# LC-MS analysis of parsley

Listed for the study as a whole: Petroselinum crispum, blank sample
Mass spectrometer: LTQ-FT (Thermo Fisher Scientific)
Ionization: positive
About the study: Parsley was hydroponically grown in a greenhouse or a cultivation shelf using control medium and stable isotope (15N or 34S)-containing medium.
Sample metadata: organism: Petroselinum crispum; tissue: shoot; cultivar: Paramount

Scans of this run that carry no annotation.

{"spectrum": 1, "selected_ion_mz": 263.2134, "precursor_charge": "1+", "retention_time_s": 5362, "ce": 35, "ions": [[104.941, 542], [122.971, 999]]}

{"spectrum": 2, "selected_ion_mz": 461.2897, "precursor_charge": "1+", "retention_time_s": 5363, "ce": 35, "ions": [[147.021, 72], [206.936, 125], [209.089, 80], [261.136, 111], [279.265, 628], [296.208, 78], [297.142, 555], [351.244, 183], [363.348, 89], [369.339, 522], [405.274, 122], [415.272, 164], [425.365, 185], [443.353, 999]]}

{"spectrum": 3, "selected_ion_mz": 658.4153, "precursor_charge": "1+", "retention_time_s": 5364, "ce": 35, "ions": [[229.119, 40], [443.296, 95], [461.278, 999], [479.330, 136], [605.323, 352], [623.345, 77]]}

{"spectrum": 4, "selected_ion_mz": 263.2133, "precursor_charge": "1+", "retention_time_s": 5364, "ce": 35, "ions": [[104.947, 495], [122.951, 999]]}

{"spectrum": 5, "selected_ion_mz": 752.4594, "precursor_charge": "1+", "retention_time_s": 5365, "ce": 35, "ions": [[313.168, 422], [403.172, 223], [474.329, 176], [492.562, 261], [506.387, 228], [566.260, 188], [590.150, 999], [606.679, 189], [635.686, 641], [638.116, 174], [672.871, 320], [692.325, 250], [704.222, 271], [734.551, 280]]}

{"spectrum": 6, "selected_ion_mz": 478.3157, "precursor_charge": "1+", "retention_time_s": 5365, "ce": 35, "ions": [[233.121, 156], [237.171, 394], [289.228, 176], [309.362, 156], [320.293, 138], [394.094, 196], [404.437, 372], [411.266, 124], [418.215, 179], [420.080, 322], [430.328, 129], [432.338, 156], [460.164, 394], [460.977, 999]]}

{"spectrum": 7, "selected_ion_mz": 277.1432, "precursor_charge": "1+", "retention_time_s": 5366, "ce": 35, "ions": [[82.891, 999], [167.029, 50], [195.108, 150], [235.207, 308], [258.219, 40], [259.212, 215]]}

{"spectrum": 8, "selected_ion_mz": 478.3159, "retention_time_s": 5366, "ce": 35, "ions": [[180.905, 135], [191.226, 100], [222.950, 84], [239.076, 138], [241.237, 121], [255.278, 82], [332.208, 117], [337.402, 177], [390.255, 119], [415.409, 132], [431.347, 100], [459.687, 315], [460.371, 999], [461.204, 205]]}

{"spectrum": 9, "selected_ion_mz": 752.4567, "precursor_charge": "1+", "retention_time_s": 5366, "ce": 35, "ions": [[308.986, 200], [461.108, 183], [464.080, 269], [509.190, 436], [520.340, 212], [545.618, 276], [572.394, 656], [573.287, 171], [587.492, 187], [589.590, 192], [590.286, 636], [618.254, 255], [734.238, 999], [735.136, 691]]}

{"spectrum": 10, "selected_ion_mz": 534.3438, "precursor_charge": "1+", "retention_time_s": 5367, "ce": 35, "ions": [[165.016, 305], [167.160, 452], [282.144, 702], [283.320, 554], [331.326, 277], [426.907, 587], [440.518, 359], [474.148, 361], [488.271, 446], [490.182, 334], [491.440, 304], [516.272, 999], [517.057, 305], [522.565, 308]]}

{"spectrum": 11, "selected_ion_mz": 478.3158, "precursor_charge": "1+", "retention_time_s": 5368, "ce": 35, "ions": [[190.968, 130], [249.067, 330], [256.243, 182], [282.786, 225], [309.306, 131], [332.834, 106], [390.443, 231], [421.464, 120], [442.425, 106], [448.210, 180], [460.464, 999], [461.335, 165], [463.394, 140], [468.652, 161]]}

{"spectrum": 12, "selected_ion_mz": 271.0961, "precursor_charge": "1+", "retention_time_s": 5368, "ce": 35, "ions": [[203.002, 999], [253.161, 50]]}

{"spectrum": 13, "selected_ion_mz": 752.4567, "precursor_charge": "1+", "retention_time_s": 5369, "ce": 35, "ions": [[277.094, 212], [369.798, 231], [377.288, 349], [449.417, 238], [474.338, 208], [567.290, 200], [590.273, 428], [617.459, 383], [692.642, 196], [694.483, 314], [722.394, 440], [733.439, 427], [734.346, 999], [735.409, 425]]}

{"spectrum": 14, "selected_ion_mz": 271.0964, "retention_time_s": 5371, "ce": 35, "ions": [[203.059, 999], [215.106, 56]]}

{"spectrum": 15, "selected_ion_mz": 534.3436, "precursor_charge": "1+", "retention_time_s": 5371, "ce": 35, "ions": [[179.051, 157], [219.214, 183], [281.197, 309], [323.158, 189], [366.208, 294], [445.467, 224], [460.827, 221], [474.240, 280], [490.227, 167], [496.308, 175], [497.962, 156], [516.186, 999], [517.061, 853], [519.167, 189]]}

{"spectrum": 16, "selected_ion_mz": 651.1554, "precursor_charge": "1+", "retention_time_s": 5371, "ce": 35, "ions": [[270.990, 951], [272.114, 999], [404.204, 40], [434.153, 80], [476.037, 42], [519.052, 165], [520.134, 816], [566.022, 96], [633.495, 66]]}

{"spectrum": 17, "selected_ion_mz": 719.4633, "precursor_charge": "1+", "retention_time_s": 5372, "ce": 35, "ions": [[221.147, 265], [248.116, 197], [271.150, 205], [327.291, 211], [380.402, 291], [441.031, 319], [491.305, 978], [504.400, 307], [555.449, 351], [615.956, 323], [634.229, 252], [673.341, 322], [683.349, 285], [701.175, 999]]}

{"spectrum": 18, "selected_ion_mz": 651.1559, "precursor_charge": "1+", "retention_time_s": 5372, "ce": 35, "ions": [[271.057, 999], [433.003, 44], [519.096, 605]]}

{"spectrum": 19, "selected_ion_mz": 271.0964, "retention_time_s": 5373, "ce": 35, "ions": [[202.938, 999], [253.110, 46], [271.097, 127]]}

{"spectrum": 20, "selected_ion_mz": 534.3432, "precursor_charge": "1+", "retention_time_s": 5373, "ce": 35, "ions": [[280.851, 74], [282.093, 226], [308.190, 74], [363.695, 77], [368.125, 90], [403.292, 62], [419.811, 145], [426.861, 123], [441.816, 65], [460.392, 116], [474.433, 168], [515.670, 202], [516.452, 999], [517.311, 308]]}

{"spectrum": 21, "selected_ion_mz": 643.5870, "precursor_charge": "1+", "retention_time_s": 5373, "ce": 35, "ions": [[207.086, 739], [220.998, 441], [319.326, 446], [331.001, 792], [336.827, 964], [343.224, 999], [370.888, 449], [423.004, 411], [453.416, 950], [493.485, 437], [503.400, 460], [511.435, 554], [583.356, 423], [625.334, 631]]}

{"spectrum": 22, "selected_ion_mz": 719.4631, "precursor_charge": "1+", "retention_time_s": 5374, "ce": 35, "ions": [[289.141, 620], [363.017, 558], [417.319, 491], [531.098, 499], [548.738, 590], [559.176, 547], [579.463, 626], [588.125, 556], [621.170, 624], [673.639, 496], [675.103, 803], [683.217, 505], [687.580, 684], [701.473, 999]]}

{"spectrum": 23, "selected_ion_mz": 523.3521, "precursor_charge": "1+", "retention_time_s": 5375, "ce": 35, "ions": [[184.983, 335], [505.478, 999]]}

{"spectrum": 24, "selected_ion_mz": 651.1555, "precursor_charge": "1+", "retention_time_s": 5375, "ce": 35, "ions": [[271.051, 999], [433.088, 42], [519.129, 552]]}

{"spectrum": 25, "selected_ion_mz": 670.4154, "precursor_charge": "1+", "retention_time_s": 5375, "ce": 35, "ions": [[399.217, 245], [467.117, 164], [473.362, 999], [479.280, 134], [491.247, 210], [575.684, 149], [616.983, 362], [621.131, 171], [625.746, 123], [634.478, 502], [635.269, 298], [639.034, 328], [652.115, 453], [653.182, 357]]}

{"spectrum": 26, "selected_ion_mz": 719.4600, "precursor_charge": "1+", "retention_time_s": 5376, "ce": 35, "ions": [[301.246, 643], [305.141, 435], [393.396, 755], [454.899, 421], [493.323, 393], [561.425, 592], [589.336, 726], [631.209, 668], [633.616, 352], [638.402, 728], [652.574, 377], [659.640, 589], [701.160, 750], [701.936, 999]]}

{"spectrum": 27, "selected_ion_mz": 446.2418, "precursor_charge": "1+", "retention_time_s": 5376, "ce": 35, "ions": [[191.127, 183], [289.241, 202], [339.256, 156], [359.811, 206], [376.019, 124], [384.662, 196], [390.094, 356], [391.178, 181], [400.264, 163], [404.101, 145], [427.801, 264], [428.474, 980], [429.225, 999], [430.267, 167]]}

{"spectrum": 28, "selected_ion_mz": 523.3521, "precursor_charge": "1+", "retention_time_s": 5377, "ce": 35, "ions": [[184.964, 329], [505.363, 999]]}

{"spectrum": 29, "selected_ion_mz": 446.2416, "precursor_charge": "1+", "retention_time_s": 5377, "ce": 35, "ions": [[197.110, 151], [201.061, 137], [229.061, 138], [294.040, 127], [296.339, 165], [323.256, 102], [339.178, 494], [351.868, 98], [372.000, 163], [374.011, 141], [384.364, 543], [400.275, 255], [428.451, 999], [429.347, 247]]}

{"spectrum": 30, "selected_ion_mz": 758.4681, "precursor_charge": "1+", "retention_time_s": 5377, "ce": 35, "ions": [[443.420, 106], [461.371, 999], [465.310, 147], [466.562, 101], [479.418, 128], [529.459, 345], [534.359, 140], [547.562, 188], [561.206, 178], [596.335, 96], [605.191, 150], [700.060, 56], [721.716, 63], [739.896, 72]]}

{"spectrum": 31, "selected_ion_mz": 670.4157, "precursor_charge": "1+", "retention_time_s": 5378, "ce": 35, "ions": [[223.222, 87], [242.918, 92], [318.119, 122], [383.264, 168], [391.225, 92], [443.290, 113], [473.345, 640], [581.888, 92], [599.495, 93], [625.340, 111], [626.890, 117], [634.137, 174], [651.590, 258], [652.785, 999]]}

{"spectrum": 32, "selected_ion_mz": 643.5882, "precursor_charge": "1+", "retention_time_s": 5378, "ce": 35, "ions": [[237.083, 183], [367.311, 155], [379.439, 184], [381.366, 191], [447.156, 161], [513.496, 160], [526.945, 241], [549.292, 165], [555.674, 158], [583.192, 285], [596.907, 250], [607.265, 168], [625.255, 999], [626.177, 411]]}

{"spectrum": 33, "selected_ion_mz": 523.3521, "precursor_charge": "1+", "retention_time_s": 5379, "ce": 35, "ions": [[185.040, 312], [505.367, 999]]}

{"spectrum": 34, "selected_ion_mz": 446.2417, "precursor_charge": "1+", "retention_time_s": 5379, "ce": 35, "ions": [[215.266, 191], [327.403, 205], [338.835, 999], [340.326, 175], [347.412, 250], [371.956, 237], [375.378, 466], [382.762, 568], [383.744, 479], [386.347, 221], [415.370, 257], [419.669, 253], [427.515, 320], [429.287, 249]]}

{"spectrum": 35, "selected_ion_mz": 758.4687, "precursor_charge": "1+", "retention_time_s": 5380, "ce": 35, "ions": [[307.125, 215], [443.447, 170], [461.303, 999], [465.230, 155], [466.262, 98], [479.177, 199], [511.358, 102], [529.469, 364], [543.769, 106], [547.437, 102], [605.388, 215], [698.629, 96], [740.382, 145], [741.180, 109]]}

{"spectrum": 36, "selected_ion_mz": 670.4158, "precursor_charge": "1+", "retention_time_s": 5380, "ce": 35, "ions": [[211.214, 125], [311.301, 147], [445.403, 105], [456.252, 92], [473.562, 999], [479.744, 154], [489.949, 124], [491.302, 263], [497.459, 87], [558.288, 117], [575.271, 120], [617.400, 177], [634.552, 297], [653.182, 270]]}

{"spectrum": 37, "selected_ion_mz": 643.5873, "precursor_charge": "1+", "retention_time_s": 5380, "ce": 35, "ions": [[323.162, 304], [339.234, 189], [339.848, 252], [360.945, 224], [368.916, 391], [375.280, 210], [399.163, 224], [568.891, 325], [576.195, 214], [611.485, 214], [615.556, 239], [625.282, 999], [626.319, 391], [634.130, 261]]}

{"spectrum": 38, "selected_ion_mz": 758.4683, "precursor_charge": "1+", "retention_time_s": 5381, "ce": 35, "ions": [[307.260, 136], [369.411, 116], [443.473, 102], [461.312, 999], [465.341, 122], [479.422, 248], [529.407, 568], [543.184, 125], [547.201, 189], [561.465, 100], [596.434, 163], [605.363, 261], [698.175, 95], [740.330, 238]]}

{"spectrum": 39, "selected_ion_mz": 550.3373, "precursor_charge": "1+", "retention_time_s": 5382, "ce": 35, "ions": [[217.188, 131], [241.217, 168], [312.341, 158], [371.690, 155], [385.957, 176], [441.859, 170], [442.827, 455], [451.203, 169], [462.278, 130], [505.193, 166], [517.985, 149], [531.627, 999], [532.501, 598], [533.372, 340]]}

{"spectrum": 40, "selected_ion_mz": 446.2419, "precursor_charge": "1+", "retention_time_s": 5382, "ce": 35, "ions": [[254.756, 198], [296.356, 185], [313.203, 262], [337.310, 140], [339.892, 272], [372.978, 177], [375.269, 208], [386.290, 135], [389.327, 418], [401.676, 151], [415.502, 128], [419.393, 240], [428.682, 352], [429.456, 999]]}

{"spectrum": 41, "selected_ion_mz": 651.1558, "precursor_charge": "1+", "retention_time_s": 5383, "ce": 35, "ions": [[271.075, 999], [272.142, 979], [433.998, 51], [476.287, 43], [519.289, 317], [520.152, 828], [566.152, 84], [633.502, 103]]}

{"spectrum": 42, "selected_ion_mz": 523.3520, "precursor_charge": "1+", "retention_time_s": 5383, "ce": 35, "ions": [[185.046, 305], [186.111, 81], [505.802, 137], [506.455, 999]]}

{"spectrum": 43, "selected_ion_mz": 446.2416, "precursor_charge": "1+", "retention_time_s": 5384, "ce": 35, "ions": [[193.013, 217], [221.075, 334], [247.157, 209], [313.365, 245], [329.125, 236], [340.161, 293], [372.972, 556], [389.245, 378], [411.507, 480], [413.201, 263], [418.291, 236], [429.483, 999], [430.361, 398], [431.039, 909]]}

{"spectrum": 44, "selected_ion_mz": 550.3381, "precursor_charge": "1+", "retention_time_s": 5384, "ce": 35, "ions": [[253.721, 310], [255.112, 313], [302.079, 420], [313.250, 378], [393.244, 287], [443.286, 270], [476.282, 237], [487.042, 442], [490.401, 380], [491.239, 225], [505.155, 422], [515.310, 235], [531.786, 999], [532.506, 756]]}

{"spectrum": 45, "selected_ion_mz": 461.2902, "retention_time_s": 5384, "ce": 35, "ions": [[183.007, 151], [193.014, 303], [206.923, 273], [279.119, 303], [287.254, 148], [297.170, 567], [333.250, 222], [340.108, 211], [351.418, 165], [369.286, 455], [387.173, 199], [425.675, 269], [431.355, 167], [443.259, 999]]}

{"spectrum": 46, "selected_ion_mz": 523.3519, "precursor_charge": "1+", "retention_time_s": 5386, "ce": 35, "ions": [[185.061, 418], [186.116, 79], [505.553, 485], [506.411, 999]]}

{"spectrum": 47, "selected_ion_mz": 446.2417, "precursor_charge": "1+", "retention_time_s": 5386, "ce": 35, "ions": [[223.008, 145], [235.093, 90], [254.776, 92], [307.229, 91], [350.237, 126], [355.210, 170], [371.020, 114], [384.709, 213], [401.379, 137], [403.845, 99], [411.115, 146], [412.006, 129], [429.278, 999], [430.030, 131]]}

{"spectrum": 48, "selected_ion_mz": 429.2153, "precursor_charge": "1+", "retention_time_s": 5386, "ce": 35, "ions": [[225.227, 83], [239.214, 92], [255.073, 120], [268.902, 154], [313.218, 120], [317.392, 113], [319.028, 152], [340.907, 142], [358.412, 137], [367.283, 134], [382.348, 107], [383.395, 451], [393.397, 220], [411.342, 999]]}

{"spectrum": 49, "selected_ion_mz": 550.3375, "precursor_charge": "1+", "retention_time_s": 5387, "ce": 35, "ions": [[254.985, 382], [301.016, 159], [302.156, 354], [309.364, 388], [415.147, 153], [441.034, 231], [462.301, 153], [476.246, 211], [505.327, 340], [517.170, 228], [531.661, 999], [532.523, 904], [533.308, 244], [541.370, 205]]}

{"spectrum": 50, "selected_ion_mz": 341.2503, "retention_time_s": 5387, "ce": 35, "ions": [[323.256, 999]]}

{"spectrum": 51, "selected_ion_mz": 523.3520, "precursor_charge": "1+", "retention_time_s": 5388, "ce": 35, "ions": [[184.979, 351], [186.020, 48], [505.333, 225], [506.369, 999]]}

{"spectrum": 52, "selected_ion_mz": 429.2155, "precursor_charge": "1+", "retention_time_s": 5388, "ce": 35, "ions": [[159.077, 80], [181.021, 81], [213.133, 102], [227.180, 72], [309.196, 87], [323.346, 90], [341.161, 258], [369.378, 176], [383.360, 344], [397.392, 134], [406.239, 72], [410.384, 238], [411.291, 999], [412.428, 99]]}

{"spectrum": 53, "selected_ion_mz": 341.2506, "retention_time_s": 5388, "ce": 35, "ions": [[305.216, 43], [323.256, 999]]}

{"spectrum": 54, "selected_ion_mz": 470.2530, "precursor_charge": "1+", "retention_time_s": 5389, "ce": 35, "ions": [[185.162, 216], [222.126, 129], [308.060, 128], [368.175, 176], [396.687, 214], [402.474, 232], [408.188, 220], [435.145, 205], [439.079, 133], [443.356, 158], [451.092, 337], [452.249, 999], [453.356, 252], [456.164, 191]]}

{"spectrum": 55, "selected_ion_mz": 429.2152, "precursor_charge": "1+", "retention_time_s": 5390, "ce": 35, "ions": [[281.310, 209], [309.121, 207], [313.310, 305], [340.893, 544], [355.217, 276], [367.060, 269], [369.145, 262], [373.433, 203], [379.228, 202], [383.404, 740], [393.417, 508], [397.061, 257], [410.678, 738], [411.385, 999]]}

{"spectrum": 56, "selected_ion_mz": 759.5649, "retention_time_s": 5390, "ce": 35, "ions": [[351.045, 177], [461.184, 524], [462.352, 999], [479.924, 178], [480.971, 327], [521.308, 199], [530.437, 641], [544.374, 211], [548.445, 216], [559.587, 197], [561.073, 214], [606.434, 491], [693.136, 235], [741.475, 422]]}

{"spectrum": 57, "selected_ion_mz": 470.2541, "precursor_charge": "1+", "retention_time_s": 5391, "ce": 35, "ions": [[231.110, 727], [306.321, 536], [321.339, 480], [326.888, 475], [339.049, 649], [393.242, 709], [396.338, 999], [406.922, 470], [409.221, 438], [434.202, 922], [439.023, 546], [451.484, 731], [452.452, 869], [454.286, 580]]}

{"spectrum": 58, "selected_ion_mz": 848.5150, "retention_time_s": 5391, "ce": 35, "ions": [[373.138, 87], [592.894, 59], [727.242, 192], [831.103, 999]]}

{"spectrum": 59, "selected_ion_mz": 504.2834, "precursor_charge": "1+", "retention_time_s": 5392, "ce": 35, "ions": [[170.851, 84], [217.246, 73], [251.019, 157], [279.000, 82], [352.133, 73], [387.302, 125], [396.451, 137], [397.149, 999], [416.488, 64], [426.344, 212], [427.065, 133], [430.183, 74], [457.798, 65], [469.070, 172]]}

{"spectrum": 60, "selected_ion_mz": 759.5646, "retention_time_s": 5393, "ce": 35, "ions": [[393.960, 239], [461.216, 670], [462.429, 999], [480.438, 254], [481.365, 290], [512.132, 339], [519.346, 246], [529.394, 210], [530.368, 330], [544.593, 264], [561.494, 269], [606.377, 197], [653.617, 227], [741.255, 757]]}

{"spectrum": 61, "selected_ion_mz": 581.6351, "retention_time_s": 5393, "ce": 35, "ions": [[293.115, 155], [373.126, 152], [399.110, 250], [405.427, 155], [411.338, 143], [416.901, 999], [489.418, 322], [517.365, 148], [521.297, 191], [535.332, 164], [547.254, 144], [553.465, 174], [563.385, 919], [564.302, 365]]}

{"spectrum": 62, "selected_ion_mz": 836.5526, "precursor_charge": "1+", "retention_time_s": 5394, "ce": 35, "ions": [[313.325, 999], [337.352, 325], [355.371, 58], [539.114, 450], [563.369, 153], [575.060, 217], [575.681, 436], [698.385, 112], [700.475, 62], [776.519, 65], [790.539, 102], [801.199, 189], [818.102, 79], [819.263, 169]]}

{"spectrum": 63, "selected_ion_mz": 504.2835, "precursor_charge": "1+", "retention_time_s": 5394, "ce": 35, "ions": [[213.205, 108], [250.901, 129], [309.259, 67], [378.109, 85], [392.473, 101], [397.024, 999], [420.011, 113], [428.879, 79], [444.465, 93], [458.670, 69], [468.942, 524], [485.752, 81], [486.479, 494], [487.166, 312]]}

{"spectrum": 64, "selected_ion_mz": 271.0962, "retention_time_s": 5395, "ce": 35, "ions": [[202.955, 999], [253.151, 48]]}

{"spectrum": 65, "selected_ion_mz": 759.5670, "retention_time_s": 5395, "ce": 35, "ions": [[372.263, 154], [377.206, 159], [461.309, 526], [462.253, 999], [529.560, 193], [530.596, 291], [545.609, 246], [562.152, 213], [575.216, 145], [577.435, 162], [587.701, 207], [606.335, 224], [699.587, 302], [741.563, 411]]}

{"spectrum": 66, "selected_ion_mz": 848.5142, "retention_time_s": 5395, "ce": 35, "ions": [[329.292, 67], [373.135, 106], [727.391, 78], [802.144, 73], [831.160, 999]]}

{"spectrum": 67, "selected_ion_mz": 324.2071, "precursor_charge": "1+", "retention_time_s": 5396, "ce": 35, "ions": [[268.151, 999]]}

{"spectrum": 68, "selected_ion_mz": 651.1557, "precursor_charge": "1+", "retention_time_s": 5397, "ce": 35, "ions": [[271.024, 999], [433.167, 40], [475.049, 41], [519.123, 582], [565.114, 57]]}

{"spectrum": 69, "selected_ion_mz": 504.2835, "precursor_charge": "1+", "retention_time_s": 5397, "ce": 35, "ions": [[273.229, 47], [279.030, 80], [281.220, 62], [333.357, 50], [355.135, 81], [397.180, 999], [415.996, 85], [423.416, 67], [445.246, 64], [460.421, 44], [462.508, 43], [468.681, 173], [486.204, 436], [486.915, 211]]}

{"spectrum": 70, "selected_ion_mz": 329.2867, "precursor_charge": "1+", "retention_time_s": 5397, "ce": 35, "ions": [[239.112, 53], [241.253, 48], [244.968, 49], [249.250, 51], [251.067, 110], [252.861, 307], [255.145, 101], [264.905, 50], [293.141, 75], [297.292, 163], [301.216, 138], [311.252, 999], [312.129, 71], [314.168, 69]]}

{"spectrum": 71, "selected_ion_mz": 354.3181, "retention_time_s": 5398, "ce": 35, "ions": [[295.357, 123], [313.156, 999], [331.170, 380], [336.244, 762], [337.209, 49]]}

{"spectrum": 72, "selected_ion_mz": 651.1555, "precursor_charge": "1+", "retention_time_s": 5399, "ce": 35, "ions": [[271.079, 999], [519.171, 563], [565.136, 55]]}

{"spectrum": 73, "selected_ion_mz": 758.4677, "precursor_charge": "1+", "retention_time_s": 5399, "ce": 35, "ions": [[461.464, 500], [462.413, 999], [512.318, 222], [519.234, 158], [530.292, 592], [544.293, 175], [548.669, 156], [562.463, 194], [567.081, 197], [606.228, 339], [701.412, 247], [713.416, 306], [714.424, 169], [741.366, 169]]}

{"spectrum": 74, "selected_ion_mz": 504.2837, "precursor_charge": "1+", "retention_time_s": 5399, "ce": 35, "ions": [[313.007, 122], [337.731, 111], [343.303, 154], [373.432, 183], [397.271, 324], [398.101, 425], [403.373, 214], [436.098, 118], [445.262, 458], [447.463, 217], [458.916, 115], [461.356, 121], [487.335, 999], [488.037, 248]]}

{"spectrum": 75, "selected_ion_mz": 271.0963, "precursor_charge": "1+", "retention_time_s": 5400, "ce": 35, "ions": [[203.076, 999], [253.119, 65]]}

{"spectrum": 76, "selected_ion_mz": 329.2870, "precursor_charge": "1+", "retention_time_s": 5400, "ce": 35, "ions": [[219.004, 44], [251.276, 116], [252.917, 169], [254.952, 120], [283.214, 120], [293.198, 83], [297.213, 122], [311.244, 999], [312.293, 95]]}

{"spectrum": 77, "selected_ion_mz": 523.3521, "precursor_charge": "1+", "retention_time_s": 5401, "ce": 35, "ions": [[184.993, 316], [505.374, 999]]}

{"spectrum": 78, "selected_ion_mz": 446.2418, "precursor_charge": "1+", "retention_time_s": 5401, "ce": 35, "ions": [[219.210, 334], [338.969, 797], [358.138, 334], [363.083, 370], [365.333, 338], [372.279, 408], [384.444, 670], [388.435, 454], [397.418, 436], [400.103, 498], [404.081, 371], [405.131, 262], [414.802, 263], [429.523, 999]]}

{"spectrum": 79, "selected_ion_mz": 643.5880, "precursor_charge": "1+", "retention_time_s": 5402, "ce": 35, "ions": [[371.078, 393], [373.755, 246], [394.266, 329], [395.337, 235], [439.426, 442], [445.226, 217], [474.924, 290], [509.006, 257], [564.423, 228], [585.071, 337], [597.350, 529], [611.305, 242], [625.387, 999], [635.186, 297]]}

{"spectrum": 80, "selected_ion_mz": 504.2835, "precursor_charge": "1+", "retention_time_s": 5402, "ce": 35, "ions": [[244.174, 324], [254.139, 301], [282.836, 434], [313.036, 709], [315.285, 377], [342.327, 319], [398.107, 988], [413.093, 445], [417.141, 431], [419.041, 472], [431.248, 293], [443.483, 615], [445.395, 999], [486.467, 637]]}

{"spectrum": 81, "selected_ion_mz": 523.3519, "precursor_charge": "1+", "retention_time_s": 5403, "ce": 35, "ions": [[185.096, 353], [504.815, 81], [505.458, 999]]}

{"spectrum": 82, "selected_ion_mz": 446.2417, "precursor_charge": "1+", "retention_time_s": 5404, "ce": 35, "ions": [[174.952, 104], [177.100, 84], [195.198, 104], [211.938, 74], [223.102, 77], [282.076, 65], [296.713, 68], [339.304, 85], [340.205, 82], [360.354, 68], [371.946, 87], [383.196, 147], [415.439, 63], [428.758, 999]]}

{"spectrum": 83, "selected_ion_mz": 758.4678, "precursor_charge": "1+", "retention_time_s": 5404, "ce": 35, "ions": [[443.398, 125], [461.394, 999], [511.300, 162], [529.304, 338], [543.521, 136], [547.353, 72], [561.368, 127], [568.099, 79], [586.609, 75], [589.478, 103], [603.989, 108], [698.068, 101], [740.078, 120], [741.168, 71]]}

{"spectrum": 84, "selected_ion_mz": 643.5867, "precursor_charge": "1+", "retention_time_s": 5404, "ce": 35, "ions": [[191.165, 360], [341.089, 520], [403.669, 329], [436.515, 331], [455.165, 447], [485.512, 348], [513.282, 441], [527.254, 342], [549.359, 412], [553.887, 330], [597.669, 861], [599.357, 335], [607.514, 407], [625.550, 999]]}

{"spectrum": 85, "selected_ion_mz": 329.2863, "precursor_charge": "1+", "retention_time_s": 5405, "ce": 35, "ions": [[250.928, 135], [252.937, 109], [255.157, 80], [275.304, 40], [283.258, 65], [297.206, 128], [301.166, 69], [311.174, 999]]}

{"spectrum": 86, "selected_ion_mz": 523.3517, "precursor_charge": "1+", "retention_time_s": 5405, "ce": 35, "ions": [[185.082, 335], [505.381, 999]]}

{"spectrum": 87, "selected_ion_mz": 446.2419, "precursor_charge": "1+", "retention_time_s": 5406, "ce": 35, "ions": [[316.243, 259], [338.668, 303], [345.009, 146], [351.280, 211], [383.440, 335], [385.863, 183], [388.904, 253], [391.387, 205], [400.252, 430], [411.408, 211], [414.041, 138], [428.421, 999], [429.155, 934], [430.136, 385]]}

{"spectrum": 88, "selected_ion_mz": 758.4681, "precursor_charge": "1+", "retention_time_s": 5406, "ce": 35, "ions": [[382.183, 65], [412.073, 108], [443.364, 107], [461.323, 999], [479.389, 78], [511.395, 199], [525.463, 96], [529.417, 305], [543.517, 106], [547.516, 207], [551.577, 113], [561.226, 149], [605.404, 93], [740.581, 145]]}

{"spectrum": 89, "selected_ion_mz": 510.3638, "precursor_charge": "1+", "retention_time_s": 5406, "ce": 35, "ions": [[256.068, 97], [350.140, 107], [354.927, 89], [362.073, 108], [392.030, 92], [420.330, 408], [422.332, 185], [428.183, 110], [436.307, 98], [450.359, 115], [465.249, 92], [474.267, 105], [492.203, 999], [494.124, 237]]}

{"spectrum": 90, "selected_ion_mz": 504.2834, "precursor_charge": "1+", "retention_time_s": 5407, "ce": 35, "ions": [[282.153, 132], [341.052, 144], [343.246, 90], [388.444, 96], [397.022, 190], [398.232, 481], [433.359, 90], [443.159, 139], [445.066, 170], [447.287, 184], [459.747, 153], [461.225, 90], [487.247, 999], [488.047, 127]]}

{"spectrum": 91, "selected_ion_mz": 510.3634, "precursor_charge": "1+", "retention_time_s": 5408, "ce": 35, "ions": [[272.033, 224], [338.168, 162], [339.284, 171], [419.244, 486], [420.300, 793], [421.369, 202], [436.054, 187], [438.458, 209], [450.331, 175], [464.136, 192], [474.300, 352], [475.303, 149], [492.155, 999], [493.083, 227]]}
